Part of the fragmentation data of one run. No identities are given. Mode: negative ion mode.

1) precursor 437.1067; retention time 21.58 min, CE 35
#m/z height
182.2116 0.064
224.2430 0.046
247.2214 0.054
251.1415 0.059
309.1725 0.106
333.2787 0.056
339.0643 0.047
360.8813 0.041
365.0609 0.065
390.1702 0.076
391.0275 1.000
392.3413 0.045
393.8515 0.155
399.3268 0.071
401.3181 0.143
418.9785 0.317
420.4901 0.041

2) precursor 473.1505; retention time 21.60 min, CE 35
#m/z height
132.9663 0.364
253.1543 0.163
265.2650 0.415
341.3765 0.335
343.3403 0.103
381.1322 0.147
383.3275 0.638
386.7383 0.156
387.4544 0.203
389.2650 0.590
425.0000 0.429
427.0314 0.875
427.7645 0.381
429.1385 0.483
437.2031 0.283
453.2526 0.458
455.3351 0.855
464.3611 1.000

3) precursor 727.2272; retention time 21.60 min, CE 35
#m/z height
224.9510 0.041
387.0909 1.000
388.1917 0.624
596.3239 0.141

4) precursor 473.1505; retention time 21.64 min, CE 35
#m/z height
133.0091 0.735
178.8929 0.101
338.9825 0.178
341.2182 0.354
341.8836 0.068
369.4037 0.052
377.1562 0.070
383.1299 0.148
387.0688 0.194
388.8560 0.252
389.4756 0.232
393.4768 0.071
400.9823 0.152
424.4306 0.153
425.3267 0.061
426.9912 1.000
453.2376 0.415
455.3324 0.662

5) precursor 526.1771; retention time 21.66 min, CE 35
#m/z height
394.0579 0.890
479.9990 0.067
482.1569 1.000

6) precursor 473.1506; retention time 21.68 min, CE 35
#m/z height
132.9217 0.884
145.1214 0.122
251.2425 0.099
269.1070 0.147
310.1262 0.229
319.1154 0.059
341.1266 0.072
342.0061 0.441
343.1693 0.079
381.3842 0.189
383.2593 0.158
386.9724 0.780
388.9440 0.063
427.2278 1.000
428.4814 0.267
429.2601 0.123
453.1826 0.175
455.1808 0.636

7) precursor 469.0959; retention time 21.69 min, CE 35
#m/z height
249.1032 0.093
339.2992 0.275
384.9995 1.000
422.9925 0.839
425.1577 0.090

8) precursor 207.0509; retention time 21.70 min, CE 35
#m/z height
70.9962 0.065
100.9736 0.211
112.9512 0.150
143.0016 0.076
158.9225 0.096
161.0259 1.000

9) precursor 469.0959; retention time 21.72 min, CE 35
#m/z height
339.2174 0.342
385.0392 0.917
423.0268 1.000
425.1571 0.048

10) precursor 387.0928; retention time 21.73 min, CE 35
#m/z height
153.0613 0.095
197.0146 0.042
225.0880 0.116
267.1611 0.047
339.3163 0.139
340.2740 0.873
341.1698 1.000

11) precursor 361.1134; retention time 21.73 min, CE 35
#m/z height
135.0788 0.204
152.9753 0.467
237.1175 0.042
315.0436 1.000
317.0680 0.102
342.9732 0.066

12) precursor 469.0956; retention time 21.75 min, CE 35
#m/z height
339.2034 0.215
385.0321 1.000
423.0106 0.974

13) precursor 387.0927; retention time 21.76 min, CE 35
#m/z height
153.0929 0.085
225.1146 0.100
267.0955 0.042
339.2446 0.152
340.2493 1.000
341.1996 0.886

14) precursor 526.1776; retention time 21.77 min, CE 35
#m/z height
185.0725 0.057
392.1046 0.050
394.1333 0.458
482.0563 1.000

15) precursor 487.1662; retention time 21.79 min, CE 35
#m/z height
147.1273 0.217
148.1226 0.102
253.9129 0.053
327.1145 0.054
339.2251 0.083
372.0265 0.056
387.0094 0.106
390.2476 0.067
392.1943 1.000
404.0656 0.064
442.2520 0.137
444.1430 0.059
445.2255 0.124
470.2375 0.376

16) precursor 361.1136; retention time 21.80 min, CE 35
#m/z height
134.9777 0.247
152.9703 0.883
160.8944 0.060
191.1350 0.040
207.0640 0.046
268.9876 0.206
315.0628 1.000
342.8265 0.126

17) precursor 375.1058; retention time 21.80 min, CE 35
#m/z height
339.1750 1.000

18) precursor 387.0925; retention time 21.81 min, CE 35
#m/z height
152.8980 0.076
197.0139 0.046
225.0605 0.111
267.0536 0.052
339.3809 0.091
340.1885 0.486
341.1783 1.000

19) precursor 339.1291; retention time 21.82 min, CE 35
#m/z height
161.0659 0.085
207.0971 1.000

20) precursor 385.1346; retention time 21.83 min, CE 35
#m/z height
153.0564 0.066
224.9644 0.068
339.1351 0.083
340.3055 0.269
341.1871 1.000

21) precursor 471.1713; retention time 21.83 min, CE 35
#m/z height
339.1971 0.060
341.1141 0.169
384.9199 0.207
387.1530 0.664
424.9801 1.000

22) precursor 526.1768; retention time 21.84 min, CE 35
#m/z height
185.0212 0.049
339.2895 0.050
392.0371 0.063
394.0754 0.470
482.0950 1.000

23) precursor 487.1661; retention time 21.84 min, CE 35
#m/z height
147.1926 0.492
147.9627 0.195
244.8679 0.440
257.1684 0.276
292.1728 0.099
318.0051 0.143
333.0714 0.367
339.3221 1.000
340.0909 0.347
341.1401 0.148
356.2253 0.264
387.1779 0.286
390.1620 0.062
392.1534 0.756
400.0454 0.075
403.6670 0.053
444.4109 0.086
470.3436 0.057

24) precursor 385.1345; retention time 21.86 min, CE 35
#m/z height
153.0891 0.045
225.0644 0.065
339.2521 0.066
340.3824 0.186
341.1876 1.000

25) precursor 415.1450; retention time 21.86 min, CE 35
#m/z height
339.2013 0.475
369.2613 1.000

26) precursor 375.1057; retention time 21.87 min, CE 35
#m/z height
339.1479 1.000

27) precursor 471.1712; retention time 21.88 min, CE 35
#m/z height
339.0461 0.108
341.1382 0.153
385.1273 0.146
387.0498 0.816
399.3026 0.048
405.1417 0.042
424.9082 1.000

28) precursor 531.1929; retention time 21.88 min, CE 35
#m/z height
191.1012 1.000
306.8211 0.051
401.0946 0.056
413.2530 0.080
471.4868 0.044
487.3292 0.164
488.3075 0.144
512.9366 0.040
514.0217 0.044

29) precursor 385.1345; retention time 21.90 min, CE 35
#m/z height
153.0262 0.081
224.9722 0.123
267.1527 0.053
339.3102 0.100
340.3123 0.527
341.1689 1.000

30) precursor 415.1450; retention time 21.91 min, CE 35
#m/z height
339.1759 0.709
369.2765 1.000

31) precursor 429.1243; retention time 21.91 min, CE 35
#m/z height
339.1988 0.833
341.1712 0.175
383.2459 1.000

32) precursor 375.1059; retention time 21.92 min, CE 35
#m/z height
339.2668 1.000

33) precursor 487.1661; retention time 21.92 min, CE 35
#m/z height
143.1488 0.094
147.0115 1.000
328.1771 0.088
334.0734 0.195
341.3553 0.123
358.2383 0.077
391.1076 0.338
393.1493 0.412
407.0451 0.054
427.9750 0.070
429.0659 0.057
442.7641 0.090
443.5430 0.042
445.0550 0.078
453.4808 0.111
471.4018 0.147

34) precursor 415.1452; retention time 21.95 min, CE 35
#m/z height
339.2357 0.718
369.2802 1.000

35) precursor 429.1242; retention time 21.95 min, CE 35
#m/z height
339.2608 1.000
341.1874 0.060
383.2147 0.912

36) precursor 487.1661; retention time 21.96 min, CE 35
#m/z height
146.9706 1.000
213.0756 0.056
240.0634 0.058
294.8417 0.080
296.9008 0.055
312.9666 0.080
319.2545 0.067
340.0942 0.136
341.1404 0.233
352.9267 0.054
392.4042 0.159
401.0876 0.104
428.5100 0.041
441.4363 0.044
442.8361 0.094
445.1825 0.076
469.3857 0.115
471.3034 0.157

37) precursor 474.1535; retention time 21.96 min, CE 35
#m/z height
134.0733 0.065
227.9779 0.057
242.1665 0.071
244.1822 0.258
269.2603 0.048
281.9932 0.268
310.1008 0.130
315.3549 0.314
328.0068 0.108
337.0667 0.140
342.9974 0.085
373.9695 0.155
382.2541 0.213
410.0550 0.264
428.3419 0.318
455.0173 0.594
456.2438 1.000
458.1204 0.152

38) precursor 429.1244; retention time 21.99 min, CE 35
#m/z height
339.1517 0.982
341.1959 0.198
383.2562 1.000

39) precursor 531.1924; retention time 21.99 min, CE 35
#m/z height
188.9399 0.070
191.0406 1.000
205.1589 0.086
341.0336 0.047
344.9068 0.052
383.0409 0.056
401.2114 0.040
450.6573 0.078
469.4688 0.048
484.9590 0.062
487.2945 0.251
513.2285 0.113

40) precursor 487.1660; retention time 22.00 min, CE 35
#m/z height
147.0397 1.000
285.1893 0.086
296.1331 0.047
312.3004 0.121
328.2430 0.180
331.1691 0.386
334.3026 0.078
339.1801 0.199
341.2993 0.384
371.0702 0.128
383.2169 0.078
398.8446 0.131
400.3751 0.115
443.2990 0.680
470.3402 0.228
471.2933 0.184

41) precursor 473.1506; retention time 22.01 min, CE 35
#m/z height
133.1292 0.049
217.2094 0.042
304.2527 0.075
319.2182 0.091
322.0716 0.108
342.0147 0.103
381.3583 0.143
382.6767 0.303
390.3842 0.050
395.9518 0.050
400.2884 0.044
413.8964 0.420
428.1880 0.521
429.8486 0.045
454.2349 0.065
456.2144 1.000

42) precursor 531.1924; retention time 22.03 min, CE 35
#m/z height
191.0288 1.000
356.3005 0.044
386.9876 0.049
397.1406 0.054
401.1669 0.103
402.2625 0.190
485.0164 0.151
487.0599 0.090
487.7284 0.157

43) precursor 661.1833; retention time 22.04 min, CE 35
#m/z height
411.2253 0.086
453.1990 0.084
471.3254 0.750
495.1808 0.050
513.3180 0.260
567.3953 0.079
569.4498 0.052
585.1808 0.555
601.3297 0.074
615.1632 0.057
619.5444 0.112
629.3174 1.000
643.2680 0.224

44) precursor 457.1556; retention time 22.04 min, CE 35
#m/z height
165.1856 0.162
179.1933 0.065
199.9483 0.120
229.0431 0.096
256.1954 0.105
266.7350 0.076
294.8808 0.115
304.8912 0.050
333.3527 0.061
339.3140 1.000
369.0688 0.157
375.1823 0.074
398.0287 0.058
411.1936 0.821
413.2505 0.379
424.8482 0.092
439.3762 0.107
440.3971 0.204

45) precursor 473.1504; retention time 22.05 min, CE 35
#m/z height
147.0501 0.080
250.0763 0.311
269.0431 0.120
340.3508 0.245
341.2365 0.229
374.7607 0.216
382.1980 0.141
389.9747 0.212
411.1853 0.671
412.1886 0.486
428.0096 0.924
430.8635 0.156
447.7564 0.151
456.0937 1.000

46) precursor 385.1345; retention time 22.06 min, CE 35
#m/z height
339.1860 1.000

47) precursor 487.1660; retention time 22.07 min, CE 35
#m/z height
144.9594 0.088
146.9843 1.000
180.8933 0.258
258.9859 0.223
279.1143 0.085
306.9067 0.078
314.1199 0.088
325.0089 0.274
333.2348 0.283
339.1071 0.567
341.2150 0.232
347.1260 0.313
394.9153 0.060
401.4295 0.082
421.1797 0.117
440.8672 0.112
467.2089 0.157
469.1487 0.812

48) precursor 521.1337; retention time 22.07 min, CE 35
#m/z height
252.9287 0.109
367.0373 0.190
374.8506 0.144
415.1685 0.205
420.7597 0.555
477.3946 0.112
502.8980 1.000

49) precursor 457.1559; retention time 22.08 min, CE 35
#m/z height
181.9518 0.060
219.2517 0.074
265.3023 0.151
269.0198 0.095
269.9192 0.097
281.1156 0.080
295.0043 0.113
319.3540 0.049
331.1038 0.066
339.1717 0.800
341.3292 0.127
372.8862 0.250
392.8098 0.073
394.9873 0.139
408.9713 0.139
411.1693 1.000

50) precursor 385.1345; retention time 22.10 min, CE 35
#m/z height
339.1594 1.000

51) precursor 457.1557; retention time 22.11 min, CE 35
#m/z height
334.1858 0.164
339.2618 1.000
341.0924 0.276
359.1048 0.140
366.8727 0.136
379.4113 0.297
385.9543 0.041
389.3855 0.049
410.7485 0.610
411.3719 0.139
413.0273 0.377
439.0244 0.104
439.8232 0.126

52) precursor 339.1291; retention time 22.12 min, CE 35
#m/z height
100.9766 0.071
112.9922 0.100
118.9962 0.074
130.9500 0.052
143.0844 0.098
161.0539 0.199
162.0592 0.067
178.9441 0.347
207.0795 0.932
208.0427 1.000
209.1345 0.656
295.1303 0.140
323.3254 0.045

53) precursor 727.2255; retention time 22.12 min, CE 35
#m/z height
225.1233 0.044
387.1103 1.000
612.3155 0.044

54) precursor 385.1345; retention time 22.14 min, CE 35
#m/z height
339.1704 1.000

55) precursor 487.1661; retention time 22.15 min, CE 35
#m/z height
147.0146 0.918
218.9031 0.162
261.2823 0.095
339.2861 0.819
348.8756 0.124
392.1841 1.000
395.1994 0.048
399.1203 0.314
401.0347 0.311
423.9768 0.058
426.7411 0.137
441.2361 0.153
443.2331 0.400
469.0281 0.434

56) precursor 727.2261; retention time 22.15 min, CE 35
#m/z height
267.0626 0.056
387.2078 1.000

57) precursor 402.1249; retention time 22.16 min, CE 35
#m/z height
213.0690 0.044
287.0760 0.244
304.1367 0.466
309.2478 0.060
313.8934 0.086
356.1314 1.000
358.2634 0.731
378.6847 0.381
384.0717 0.164

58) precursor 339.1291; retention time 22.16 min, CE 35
#m/z height
112.9576 0.081
143.0251 0.043
161.0237 0.130
162.0693 0.076
178.9450 0.261
207.0985 0.790
208.1212 1.000
209.1003 0.370
295.1616 0.052

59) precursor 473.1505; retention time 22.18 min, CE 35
#m/z height
133.0841 0.072
192.9314 0.057
324.9688 0.059
336.2051 0.332
341.2300 0.238
361.3229 0.055
368.8073 0.084
372.7247 0.164
381.2664 0.196
384.8679 0.256
386.9824 0.327
389.1090 0.126
396.8823 0.073
401.2993 0.100
409.0790 0.074
427.1063 1.000
453.2073 0.087
454.7578 0.337

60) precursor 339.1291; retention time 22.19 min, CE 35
#m/z height
101.0258 0.050
112.9396 0.075
118.9694 0.059
143.0106 0.048
161.0440 0.151
162.0134 0.060
179.0018 0.237
207.0960 0.767
208.0462 1.000
209.1343 0.345

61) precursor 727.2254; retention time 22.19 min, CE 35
#m/z height
225.0479 0.058
387.1978 1.000
646.0526 0.062

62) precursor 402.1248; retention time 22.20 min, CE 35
#m/z height
208.0463 0.075
252.7709 0.094
310.3103 0.608
339.1360 0.203
345.9521 0.458
355.2985 0.084
356.0745 1.000
358.0171 0.142
383.8123 0.175

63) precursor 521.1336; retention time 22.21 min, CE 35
#m/z height
175.1997 0.201
180.8144 0.488
339.1341 0.207
353.1141 0.290
387.9186 0.369
389.2603 0.141
403.3180 0.634
458.0993 1.000

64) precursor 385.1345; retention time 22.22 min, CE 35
#m/z height
340.2101 1.000

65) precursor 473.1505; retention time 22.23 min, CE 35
#m/z height
132.9891 0.370
191.0612 0.236
308.2679 0.182
316.9210 0.291
339.2223 0.662
340.1530 0.153
343.1808 0.163
381.2150 0.314
387.0299 0.353
389.3303 0.146
397.4839 0.292
399.6643 0.156
408.9314 0.410
425.0077 0.613
426.3394 1.000
427.2042 0.490
453.2917 0.160
454.7771 0.480

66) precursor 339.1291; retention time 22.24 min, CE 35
#m/z height
161.0443 0.072
207.0258 1.000
208.1176 0.409

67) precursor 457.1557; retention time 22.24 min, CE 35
#m/z height
241.2123 0.268
284.2982 0.282
312.2011 0.399
324.2773 0.315
330.8230 0.283
340.0787 0.433
359.8515 0.634
362.2818 0.239
363.4445 1.000
370.0406 0.853
386.1373 0.694
398.1550 0.902
408.2197 0.355
414.3494 0.635
422.1706 0.469
423.1821 0.519
440.1122 0.684
441.1547 0.500

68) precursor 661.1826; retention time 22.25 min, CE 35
#m/z height
321.0022 0.059
453.1975 0.115
463.3946 0.041
471.3470 0.690
495.1653 0.096
513.1124 0.209
535.1837 0.055
561.1197 0.043
567.2910 0.096
585.2310 0.581
601.2326 0.048
611.2466 0.042
619.3025 0.088
629.3212 1.000
643.2528 0.278

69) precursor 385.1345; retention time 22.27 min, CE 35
#m/z height
339.1761 0.095
340.1737 1.000

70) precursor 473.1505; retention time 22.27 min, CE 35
#m/z height
249.8055 0.105
269.1815 0.120
311.8969 0.091
341.2962 0.149
343.3900 0.241
357.9550 0.257
360.6923 0.087
383.0993 0.112
387.1850 0.838
389.0652 0.268
395.0582 0.087
414.4122 0.248
425.3395 0.078
426.9940 1.000
429.3310 0.120
435.1008 0.221
453.1866 0.382
455.0159 0.421

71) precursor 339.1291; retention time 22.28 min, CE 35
#m/z height
160.9943 0.077
207.0794 1.000
208.0542 0.362

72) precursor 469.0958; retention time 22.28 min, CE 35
#m/z height
249.2341 0.070
339.1143 0.332
385.0503 1.000
422.9170 0.925
425.2846 0.041

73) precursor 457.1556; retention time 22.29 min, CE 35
#m/z height
130.0470 0.179
179.2321 0.247
203.9913 0.218
238.1158 0.245
318.2895 0.177
322.2643 0.072
340.3067 1.000
342.2285 0.255
360.7473 0.154
385.3140 0.195
412.1633 0.237
412.8633 0.191
423.8025 0.653
429.8983 0.104
439.8667 0.562
441.2739 0.246

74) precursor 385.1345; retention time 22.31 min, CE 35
#m/z height
339.4073 0.159
340.1946 1.000

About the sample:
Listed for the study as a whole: Petroselinum crispum, blank sample
Instrument: LTQ-FT (Thermo Fisher Scientific)
This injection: treatment: cultivation shelf grown, 34S labeled; tissue: shoot; organism: Petroselinum crispum; cultivar: Paramount
Title: LC-MS analysis of parsley
Repository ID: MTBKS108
